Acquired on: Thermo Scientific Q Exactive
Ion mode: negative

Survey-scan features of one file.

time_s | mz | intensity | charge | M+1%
255 | 224.008 | 2.1e5 | - | -
256 | 116.004 | 2.9e5 | - | -
256 | 252.942 | 2.2e5 | - | -
256 | 159.066 | 2.2e5 | - | -
259 | 159.066 | 2.2e5 | - | -
268 | 159.066 | 2.2e5 | - | -
274 | 157.051 | 7.5e5 | - | -
274 | 185.118 | 3.6e5 | - | -
276 | 159.066 | 2.1e5 | - | -
285 | 106.041 | 3.5e5 | - | -
285 | 330.919 | 2.9e5 | - | -
294 | 106.041 | 2.3e5 | - | -
308 | 171.103 | 1.0e6 | - | -
315 | 106.041 | 4.0e5 | - | -
320 | 199.098 | 3.1e5 | - | -
332 | 730.003 | 2.4e5 | - | -
341 | 514.285 | 3.1e5 | - | -
358 | 800.009 | 2.1e5 | - | -
363 | 98.949 | 6.4e5 | - | -
365 | 481.989 | 3.1e5 | - | -
367 | 100.946 | 2.1e5 | - | -
368 | 106.041 | 2.7e5 | - | -
370 | 694.668 | 5.8e5 | - | -
385 | 481.323 | 3.7e5 | - | -
385 | 837.341 | 4.7e5 | - | -
385 | 642.330 | 2.6e5 | - | -
386 | 838.007 | 7.7e5 | - | -
386 | 659.998 | 2.6e5 | - | -
386 | 658.001 | 2.2e5 | - | -
387 | 693.336 | 4.1e5 | - | -
388 | 425.657 | 2.5e5 | - | -
388 | 696.665 | 4.0e5 | - | -
389 | 840.004 | 3.5e5 | - | -
389 | 587.995 | 2.1e5 | - | -
389 | 766.004 | 2.6e5 | - | -
391 | 206.040 | 4.3e5 | - | -
391 | 550.663 | 2.9e5 | - | -
391 | 604.997 | 2.3e5 | - | -
392 | 500.322 | 6.8e5 | - | -
394 | 501.654 | 2.9e5 | - | -
394 | 551.994 | 4.5e5 | - | -
394 | 464.321 | 2.7e5 | - | -
395 | 658.666 | 2.6e5 | - | -
395 | 765.339 | 2.3e5 | - | -
397 | 429.651 | 2.8e5 | - | -
397 | 426.988 | 5.3e5 | - | -
397 | 785.004 | 3.9e5 | - | -
397 | 697.331 | 2.9e5 | - | -
397 | 447.319 | 2.8e5 | - | -
398 | 498.991 | 9.6e5 | - | -
398 | 802.005 | 3.0e5 | - | -
400 | 127.017 | 3.4e5 | - | -
400 | 695.334 | 6.1e5 | - | -
400 | 519.987 | 2.8e5 | - | -
400 | 408.655 | 2.3e5 | - | -
400 | 766.670 | 2.3e5 | - | -
401 | 518.655 | 3.4e5 | - | -
401 | 801.340 | 2.7e5 | - | -
401 | 553.325 | 3.8e5 | - | -
401 | 944.012 | 2.2e5 | - | -
402 | 516.658 | 4.6e5 | - | -
402 | 552.659 | 4.5e5 | - | -
402 | 500.988 | 4.4e5 | - | -
402 | 838.672 | 4.2e5 | - | -
402 | 800.674 | 2.4e5 | - | -
402 | 553.991 | 2.7e5 | - | -
402 | 606.329 | 2.3e5 | - | -
403 | 409.321 | 3.4e5 | - | -
404 | 462.324 | 3.1e5 | - | -
405 | 499.657 | 8.2e5 | - | -
405 | 782.341 | 2.4e5 | - | -
405 | 836.508 | 2.1e5 | - | -
406 | 497.660 | 6.8e5 | - | -
406 | 446.653 | 4.5e5 | - | -
406 | 730.003 | 2.6e5 | - | -
406 | 483.320 | 2.1e5 | - | -
407 | 694.002 | 5.3e5 | 1 | 26
407 | 496.994 | 4.7e5 | 1 | 25
408 | 434.491 | 5.2e5 | - | -
408 | 836.010 | 5.1e5 | 1 | 77
408 | 443.325 | 2.3e5 | - | -
408 | 605.663 | 2.3e5 | - | -
408 | 480.657 | 3.6e5 | - | -
408 | 839.338 | 3.4e5 | - | -
408 | 659.332 | 3.0e5 | - | -
408 | 786.335 | 2.6e5 | - | -
409 | 836.675 | 4.4e5 | 3 | 89
409 | 838.506 | 2.3e5 | 1 | 55
409 | 677.001 | 2.1e5 | - | -
409 | 479.992 | 3.3e5 | - | -
410 | 385.482 | 4.5e5 | - | -
410 | 515.327 | 3.3e5 | - | -
411 | 241.031 | 2.7e5 | - | -
411 | 463.655 | 3.6e5 | - | -
412 | 412.982 | 2.7e5 | - | -
412 | 502.284 | 2.1e5 | - | -
412 | 544.318 | 3.3e5 | 1 | 46
412 | 528.309 | 4.3e5 | - | -
412 | 582.378 | 2.9e5 | 1 | 31
412 | 488.248 | 2.6e5 | - | -
